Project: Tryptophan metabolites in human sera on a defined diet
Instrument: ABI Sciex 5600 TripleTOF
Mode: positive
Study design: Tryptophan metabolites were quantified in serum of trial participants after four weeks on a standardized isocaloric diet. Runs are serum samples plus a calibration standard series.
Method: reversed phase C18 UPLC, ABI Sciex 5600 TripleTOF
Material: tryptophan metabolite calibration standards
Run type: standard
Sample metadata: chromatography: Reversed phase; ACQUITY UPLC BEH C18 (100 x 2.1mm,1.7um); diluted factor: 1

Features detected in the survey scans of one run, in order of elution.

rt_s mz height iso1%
203 121.077 1.2e2 -
203 142.100 1.1e2 -
203 181.001 1.1e2 -
203 180.085 1.1e2 -
203 187.980 9.9e1 -
203 180.129 9.1e1 -
203 109.038 8.8e1 -
203 219.926 8.2e1 -
203 156.082 7.9e1 -
203 327.118 7.2e1 -
203 237.897 7.2e1 -
203 107.059 6.6e1 -
205 84.003 1.9e2 -
205 172.009 1.6e2 -
205 61.012 1.5e2 -
205 186.133 7.8e1 -
205 68.998 7.7e1 -
205 148.055 6.3e1 -
207 172.115 2.1e2 -
207 96.052 2.1e2 -
207 183.952 1.9e2 -
207 176.999 1.7e2 -
207 155.990 1.6e2 -
207 138.001 1.6e2 -
207 236.201 1.4e2 -
207 115.095 1.2e2 -
207 86.104 1.2e2 -
207 286.958 1.1e2 -
207 93.077 1.0e2 -
207 87.931 5.8e1 -
209 138.997 1.5e2 -
209 101.069 7.8e1 -
209 81.944 7.5e1 -
212 154.103 1.7e2 -
212 94.073 1.7e2 -
212 165.109 1.6e2 -
212 141.178 1.5e2 -
212 178.143 1.5e2 -
212 224.095 1.2e2 -
212 120.093 1.2e2 -
